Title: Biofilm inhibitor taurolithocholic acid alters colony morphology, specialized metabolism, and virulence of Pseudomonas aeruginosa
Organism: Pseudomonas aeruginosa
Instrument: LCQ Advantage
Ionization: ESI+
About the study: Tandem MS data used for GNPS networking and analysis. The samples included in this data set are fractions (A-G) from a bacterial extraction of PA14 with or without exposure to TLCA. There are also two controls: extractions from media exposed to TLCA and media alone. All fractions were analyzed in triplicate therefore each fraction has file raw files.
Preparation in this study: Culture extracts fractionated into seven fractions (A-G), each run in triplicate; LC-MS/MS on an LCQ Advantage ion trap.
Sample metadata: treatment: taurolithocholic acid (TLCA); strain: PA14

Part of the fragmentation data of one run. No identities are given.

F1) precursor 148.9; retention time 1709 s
(44.7,3),(72.6,4),(86.8,2),(116.5,71),(120.2,4),(129.8,10),(131.5,1),(132.8,6),(134.4,34),(136.6,2),(148.8,100)

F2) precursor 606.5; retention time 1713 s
(410.3,3),(411.0,3),(418.2,3),(419.1,5),(493.4,28),(494.2,8),(549.7,100),(550.6,4),(594.9,5),(596.0,6)

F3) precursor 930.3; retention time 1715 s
(336.5,13),(410.9,11),(449.5,11),(511.2,36),(523.1,24),(537.8,35),(540.8,21),(655.3,36),(678.3,13),(718.0,85),(733.3,22),(783.2,28),(800.5,30),(818.2,69),(819.1,11),(867.0,13),(879.8,17),(883.3,10),(884.8,23),(893.1,17),(904.4,13),(930.2,100)

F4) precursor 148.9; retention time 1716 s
(42.2,2),(92.7,2),(116.4,19),(118.5,1),(129.8,5),(130.8,2),(134.4,5),(148.9,100)

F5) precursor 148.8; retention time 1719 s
(101.8,4),(115.0,3),(116.5,27),(133.4,2),(134.2,5),(148.9,100)

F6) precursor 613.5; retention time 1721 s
(193.7,7),(249.6,5),(306.2,8),(361.7,42),(368.6,10),(385.9,6),(386.7,15),(390.9,5),(411.0,9),(417.8,100),(419.0,10),(462.7,39),(480.5,6),(496.7,8),(497.9,15),(498.7,20),(557.0,9),(574.5,6),(575.1,61),(576.3,11),(610.9,24),(613.2,9)

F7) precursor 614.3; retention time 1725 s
(193.7,28),(194.3,31),(202.0,28),(378.5,27),(390.8,54),(417.8,68),(418.6,86),(446.9,48),(462.7,41),(463.8,44),(498.6,83),(499.5,38),(517.9,31),(557.9,39),(567.5,32),(569.0,63),(574.5,26),(575.2,100),(576.1,79),(592.7,26),(610.7,85),(611.8,61)

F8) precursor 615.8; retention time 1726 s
(248.6,16),(258.8,6),(278.5,17),(314.8,40),(315.4,9),(320.6,44),(345.7,6),(364.2,6),(390.8,7),(406.5,10),(420.2,4),(428.2,19),(458.8,33),(476.3,11),(501.8,13),(519.5,30),(558.3,14),(559.0,80),(568.7,24),(571.0,100),(605.0,6),(615.8,12)

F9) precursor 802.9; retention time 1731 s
(345.2,18),(675.0,12),(675.9,7),(688.7,11),(729.0,8),(757.2,4),(759.0,11),(771.9,10),(803.0,100)

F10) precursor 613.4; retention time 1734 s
(257.3,22),(258.3,10),(305.5,24),(370.0,30),(374.6,21),(417.7,26),(418.7,18),(462.9,44),(463.8,47),(496.6,13),(498.1,25),(500.1,17),(515.4,23),(556.7,100),(567.1,12),(575.0,14),(592.2,40),(593.2,48),(594.8,35),(609.8,17),(613.1,14),(613.8,29)

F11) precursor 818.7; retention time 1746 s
(427.3,7),(535.8,33),(596.9,15),(623.3,39),(676.3,16),(716.0,7),(731.7,18),(738.5,100),(760.6,15),(772.3,12),(800.6,65),(801.4,11),(802.8,80)

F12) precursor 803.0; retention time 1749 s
(400.5,54),(514.7,12),(548.6,26),(802.8,100)

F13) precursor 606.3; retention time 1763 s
(410.1,7),(418.7,2),(493.1,19),(493.7,13),(549.5,100),(595.0,5),(596.1,2),(606.4,3)

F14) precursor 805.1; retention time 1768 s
(339.6,4),(413.1,100),(414.0,80),(420.5,3),(521.0,2),(803.5,10)

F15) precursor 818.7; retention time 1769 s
(622.7,100),(641.3,24),(642.7,7),(671.1,23),(731.1,12),(739.5,32),(762.1,39),(801.1,4),(801.9,3),(818.7,87)

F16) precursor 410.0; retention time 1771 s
(194.5,22),(250.5,32),(256.2,9),(259.8,21),(261.5,7),(297.6,14),(305.3,29),(306.3,39),(308.6,7),(313.6,22),(353.7,21),(357.0,12),(359.2,20),(360.7,10),(361.8,100),(362.6,56),(368.9,23),(370.0,13),(377.7,17),(382.6,8),(394.6,22),(402.4,12)

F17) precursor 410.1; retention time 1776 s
(241.8,8),(250.5,21),(278.3,6),(296.5,7),(297.8,17),(298.6,6),(299.4,6),(305.4,9),(306.3,57),(307.0,4),(311.0,6),(313.3,28),(353.9,20),(354.8,11),(358.4,9),(361.4,26),(362.1,100),(362.8,20),(369.6,31),(386.4,8),(391.3,5),(392.3,4)

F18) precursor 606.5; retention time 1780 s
(362.8,3),(410.1,4),(418.6,6),(419.3,3),(426.2,2),(493.4,23),(494.1,5),(549.6,100),(550.3,11),(594.9,8),(596.1,4)

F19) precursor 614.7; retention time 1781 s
(298.6,12),(357.0,13),(361.7,45),(371.8,22),(377.6,11),(391.8,18),(414.8,14),(418.2,27),(419.4,42),(457.0,20),(462.6,27),(498.9,46),(501.5,34),(519.1,13),(557.1,22),(558.0,48),(558.7,14),(568.8,100),(569.8,17),(574.5,17),(576.0,11),(588.9,27)

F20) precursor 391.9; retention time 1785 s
(112.4,5),(148.9,98),(166.6,43),(258.1,2),(259.8,13),(260.5,29),(277.9,2),(278.6,100)

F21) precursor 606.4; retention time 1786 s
(410.5,7),(418.6,8),(419.3,2),(426.1,2),(436.8,3),(483.8,2),(493.4,33),(494.0,5),(549.5,100),(550.1,21),(595.1,8),(595.9,5)

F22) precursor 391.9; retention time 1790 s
(112.5,7),(148.9,100),(149.8,4),(166.7,39),(259.9,12),(260.5,24),(277.9,3),(278.6,85),(279.8,3)

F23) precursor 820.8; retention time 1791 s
(429.9,30),(518.9,37),(523.1,15),(613.1,36),(614.1,6),(664.0,5),(675.1,69),(689.9,7),(695.0,25),(756.7,11),(766.2,12),(821.0,100)

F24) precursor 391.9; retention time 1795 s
(112.2,4),(148.8,95),(149.8,2),(166.7,45),(259.6,11),(260.4,32),(278.6,100)

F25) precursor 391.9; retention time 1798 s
(112.6,5),(148.9,86),(166.6,50),(259.5,8),(260.4,45),(277.7,3),(278.6,100)
